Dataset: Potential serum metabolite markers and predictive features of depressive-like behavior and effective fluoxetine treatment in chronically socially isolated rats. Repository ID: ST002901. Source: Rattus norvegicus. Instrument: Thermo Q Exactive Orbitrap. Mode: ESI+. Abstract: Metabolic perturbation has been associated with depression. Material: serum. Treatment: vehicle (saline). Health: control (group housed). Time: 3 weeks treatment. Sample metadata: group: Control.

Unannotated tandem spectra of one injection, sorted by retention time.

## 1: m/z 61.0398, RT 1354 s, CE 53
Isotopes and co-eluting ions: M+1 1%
m/z:
55.2735,61.0401
norm. int.:
1.16,100.00

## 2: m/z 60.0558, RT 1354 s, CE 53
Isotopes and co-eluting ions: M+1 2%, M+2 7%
m/z:
60.0449,60.0561,60.0812
norm. int.:
18.92,100.00,26.34

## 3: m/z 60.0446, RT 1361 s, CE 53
m/z:
60.0448,60.0561,60.0812
norm. int.:
19.25,100.00,24.21

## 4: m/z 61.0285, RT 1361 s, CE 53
m/z:
59.3258
norm. int.:
100.00

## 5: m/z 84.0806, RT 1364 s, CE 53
m/z:
56.0499,84.0809
norm. int.:
50.68,100.00

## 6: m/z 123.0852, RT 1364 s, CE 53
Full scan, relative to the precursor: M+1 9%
m/z:
62.8526,72.6093,74.4617,78.0340,80.0497,92.6086,93.2443,96.0445,97.3579
norm. int.:
23.95,27.20,29.32,26.22,100.00,24.87,26.86,79.83,29.64

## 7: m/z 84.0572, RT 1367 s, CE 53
m/z:
56.0499,82.0657
norm. int.:
100.00,22.50

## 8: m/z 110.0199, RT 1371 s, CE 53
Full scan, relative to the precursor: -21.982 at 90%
m/z:
60.1373,76.6055,78.4645,91.9517,104.3955
norm. int.:
66.04,78.07,74.21,100.00,92.54

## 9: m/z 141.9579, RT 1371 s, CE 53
m/z:
50.3566,51.5966,71.1938,77.6882,125.1541,130.3021,138.9297
norm. int.:
60.69,62.99,73.10,79.69,90.38,100.00,76.71

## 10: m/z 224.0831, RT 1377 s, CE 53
m/z:
55.9349,56.9427,72.9374,89.0390,90.9479,108.9586,113.9640,125.0156,131.9747,141.9588,154.9903,159.9697,182.9854,207.0574
norm. int.:
13.23,100.00,98.19,3.29,26.17,3.26,56.49,30.62,39.97,12.13,5.91,26.25,6.59,5.19

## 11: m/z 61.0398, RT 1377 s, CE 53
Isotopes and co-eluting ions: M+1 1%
m/z:
56.2407,56.8164,61.0401
norm. int.:
1.13,1.24,100.00

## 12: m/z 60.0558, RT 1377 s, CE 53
m/z:
60.0449,60.0561,60.0812
norm. int.:
20.96,100.00,26.12

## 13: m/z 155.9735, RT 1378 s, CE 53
m/z:
58.0655,85.0799,90.8963,91.9503
norm. int.:
100.00,58.98,54.35,81.30

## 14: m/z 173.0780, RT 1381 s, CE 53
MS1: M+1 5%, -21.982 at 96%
m/z:
61.7636,86.0968,173.0797
norm. int.:
66.55,100.00,94.87

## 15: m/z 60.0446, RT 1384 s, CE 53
m/z:
54.9236,60.0449
norm. int.:
2.35,100.00

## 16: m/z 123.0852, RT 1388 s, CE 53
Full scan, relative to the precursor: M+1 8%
m/z:
57.9409,80.0497,82.9130,96.0447,96.0717,97.0782,105.0537,116.9024
norm. int.:
26.76,62.99,29.03,100.00,48.68,41.87,28.49,33.94

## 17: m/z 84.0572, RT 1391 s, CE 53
m/z:
50.1007,53.7075,56.0499,62.1091,64.4944,72.1475
norm. int.:
22.57,21.45,100.00,26.70,29.53,33.86

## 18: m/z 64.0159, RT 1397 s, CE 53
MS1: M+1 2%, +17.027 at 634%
m/z:
52.6167,53.4323,55.2841,56.7571,59.3310,64.0187
norm. int.:
65.23,60.79,58.35,56.15,62.06,100.00

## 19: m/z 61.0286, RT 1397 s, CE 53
m/z:
51.2586,57.1330,59.4809
norm. int.:
90.94,100.00,91.12

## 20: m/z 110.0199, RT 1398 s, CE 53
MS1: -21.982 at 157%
m/z:
57.8613,63.0805,64.9975,68.1794
norm. int.:
90.85,92.89,100.00,80.00

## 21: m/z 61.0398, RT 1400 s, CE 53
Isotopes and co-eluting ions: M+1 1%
m/z:
51.7255,56.6356,61.0401
norm. int.:
1.09,1.34,100.00

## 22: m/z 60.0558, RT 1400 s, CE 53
m/z:
60.0448,60.0561,60.0812
norm. int.:
19.31,100.00,28.17

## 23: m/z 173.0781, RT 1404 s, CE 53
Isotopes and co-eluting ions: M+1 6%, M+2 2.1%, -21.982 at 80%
m/z:
70.0126,86.0967,107.9581,173.0786
norm. int.:
57.57,100.00,54.35,75.00

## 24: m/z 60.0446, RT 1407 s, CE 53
m/z:
60.0448,60.0561,60.0812
norm. int.:
21.77,100.00,26.12

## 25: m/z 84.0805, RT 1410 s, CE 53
m/z:
56.0499,84.0810
norm. int.:
42.50,100.00

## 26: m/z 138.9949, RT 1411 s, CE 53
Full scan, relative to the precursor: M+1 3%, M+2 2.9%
m/z:
55.3856,56.9427,62.3321,65.7382,72.9371,76.2486,91.9524,94.5098
norm. int.:
67.72,89.50,74.12,60.60,79.54,77.25,100.00,76.71

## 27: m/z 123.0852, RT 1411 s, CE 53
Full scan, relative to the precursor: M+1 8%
m/z:
53.0389,77.0915,80.0496,84.0634,91.9502,96.0448,96.0719
norm. int.:
39.84,46.24,93.51,41.97,66.06,100.00,65.23

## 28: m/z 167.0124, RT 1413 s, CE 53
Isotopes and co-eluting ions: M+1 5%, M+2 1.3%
m/z:
53.0231,84.9603,126.0192,142.0040,158.9610
norm. int.:
45.87,80.22,100.00,43.36,45.83

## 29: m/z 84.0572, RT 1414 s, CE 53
m/z:
52.4105,52.4181,56.0500,67.1792,76.5533
norm. int.:
24.23,24.91,100.00,32.44,38.92

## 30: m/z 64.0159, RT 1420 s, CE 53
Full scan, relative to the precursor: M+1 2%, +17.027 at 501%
m/z:
55.6820,64.0184
norm. int.:
85.30,100.00

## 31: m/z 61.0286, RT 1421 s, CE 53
m/z:
54.4899
norm. int.:
100.00

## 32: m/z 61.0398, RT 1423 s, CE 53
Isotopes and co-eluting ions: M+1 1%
m/z:
61.0401,61.0845
norm. int.:
100.00,3.47

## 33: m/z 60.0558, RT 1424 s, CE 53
m/z:
60.0448,60.0561,60.0812
norm. int.:
22.92,100.00,25.49

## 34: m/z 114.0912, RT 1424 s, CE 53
m/z:
91.9504,114.0920
norm. int.:
16.51,100.00

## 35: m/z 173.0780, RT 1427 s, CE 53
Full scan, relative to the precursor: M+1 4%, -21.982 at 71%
m/z:
54.3594,58.5304,62.9448,71.5654,77.1594,86.0968,104.6542,111.8382,118.0198
norm. int.:
48.32,48.27,50.83,57.03,54.88,100.00,52.83,56.69,72.27

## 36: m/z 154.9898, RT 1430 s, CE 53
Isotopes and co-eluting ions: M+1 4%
m/z:
66.0619,72.9375,114.0918
norm. int.:
35.67,100.00,49.73

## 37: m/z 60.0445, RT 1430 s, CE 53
m/z:
60.0448,60.0561,60.0812
norm. int.:
20.53,100.00,25.05

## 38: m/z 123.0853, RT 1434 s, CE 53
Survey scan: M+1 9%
m/z:
80.0496,91.9515,96.0447,97.0782,107.0474
norm. int.:
95.12,40.53,100.00,28.47,29.17

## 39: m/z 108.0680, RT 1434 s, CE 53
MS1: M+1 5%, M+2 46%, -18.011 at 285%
m/z:
53.5183,65.1860,71.2813
norm. int.:
85.16,94.19,100.00

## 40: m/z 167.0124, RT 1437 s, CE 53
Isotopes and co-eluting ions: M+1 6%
m/z:
57.0825,84.9599,126.0190,128.8428
norm. int.:
48.34,70.21,100.00,53.61

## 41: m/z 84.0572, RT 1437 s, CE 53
m/z:
56.0499,70.0745
norm. int.:
100.00,25.15

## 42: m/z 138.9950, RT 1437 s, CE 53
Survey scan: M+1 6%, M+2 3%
m/z:
60.1254,110.0970,119.9437,128.9055
norm. int.:
73.58,78.91,100.00,84.57

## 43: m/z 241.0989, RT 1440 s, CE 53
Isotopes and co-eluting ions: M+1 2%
m/z:
105.1068,116.0579,117.0649,127.0126,128.0163,139.0302,184.0118,223.0904,241.0987
norm. int.:
17.93,23.75,19.31,100.00,90.09,18.14,18.51,22.41,29.13

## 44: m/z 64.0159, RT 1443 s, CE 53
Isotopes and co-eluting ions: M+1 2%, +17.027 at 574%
m/z:
50.8201,51.5172,52.8847,53.3051,53.9048,55.2096,55.3672,55.4755,55.7251,57.6489,59.3288,59.5433,59.7219,59.8224,60.1447,61.1437
norm. int.:
84.86,79.30,89.70,86.23,74.22,76.95,91.94,91.89,100.00,81.69,83.40,79.44,80.22,94.48,83.98,80.57

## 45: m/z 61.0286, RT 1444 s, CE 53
m/z:
51.5017
norm. int.:
100.00

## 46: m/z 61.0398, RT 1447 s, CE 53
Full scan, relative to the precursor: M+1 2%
m/z:
61.0401,61.0846
norm. int.:
100.00,2.61

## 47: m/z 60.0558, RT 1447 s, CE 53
m/z:
60.0448,60.0561,60.0812
norm. int.:
22.61,100.00,26.73

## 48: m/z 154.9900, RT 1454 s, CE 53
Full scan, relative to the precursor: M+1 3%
m/z:
72.9373,75.8538
norm. int.:
100.00,75.78

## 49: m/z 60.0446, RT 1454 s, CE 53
m/z:
60.0448,60.0561,60.0812
norm. int.:
21.66,100.00,27.00

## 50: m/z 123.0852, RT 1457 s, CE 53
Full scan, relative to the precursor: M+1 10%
m/z:
53.8973,59.0598,80.0497,96.0447
norm. int.:
27.71,29.88,86.62,100.00

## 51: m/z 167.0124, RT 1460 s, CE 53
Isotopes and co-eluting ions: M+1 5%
m/z:
74.6679,74.8827,78.4601,84.9599,102.3136,108.1869,120.8857
norm. int.:
51.76,48.39,55.27,100.00,57.08,57.81,55.86

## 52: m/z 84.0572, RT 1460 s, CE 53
m/z:
56.0499,66.9801,74.0964
norm. int.:
100.00,32.86,40.60

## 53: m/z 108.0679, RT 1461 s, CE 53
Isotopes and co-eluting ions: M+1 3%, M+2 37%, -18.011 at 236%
m/z:
51.2451,62.7833,65.9906,90.9763
norm. int.:
72.67,67.14,68.66,100.00

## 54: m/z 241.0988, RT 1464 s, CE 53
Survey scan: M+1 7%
m/z:
127.0128,128.0158,130.0740,161.0268,210.0580,210.1952,241.0994
norm. int.:
95.46,100.00,24.23,16.66,17.77,20.30,42.26

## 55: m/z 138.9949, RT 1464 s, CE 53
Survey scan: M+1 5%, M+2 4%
m/z:
60.9322,67.5874,72.9372,79.9630,85.1940
norm. int.:
75.59,76.32,100.00,86.04,82.18

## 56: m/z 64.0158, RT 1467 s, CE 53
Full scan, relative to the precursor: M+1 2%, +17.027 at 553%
m/z:
50.1343,50.9860,52.0002,52.6124,53.0651,53.6808,54.9881,55.5098,56.0575,56.0634,56.1786,56.2526,59.3717,59.5075,59.7568,59.8772,62.4235
norm. int.:
77.59,76.29,73.50,79.66,79.87,100.00,78.47,97.57,78.73,76.09,81.73,80.90,83.39,81.88,78.93,80.12,77.38

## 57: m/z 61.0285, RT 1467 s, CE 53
m/z:
57.4220
norm. int.:
100.00

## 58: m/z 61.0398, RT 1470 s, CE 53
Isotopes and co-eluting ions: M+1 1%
m/z:
51.0526,61.0401
norm. int.:
1.15,100.00

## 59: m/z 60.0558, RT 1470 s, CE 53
m/z:
60.0448,60.0561,60.0812
norm. int.:
24.50,100.00,27.73

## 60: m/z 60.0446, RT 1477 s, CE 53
m/z:
60.0449,60.0561,60.0812
norm. int.:
24.28,100.00,28.25
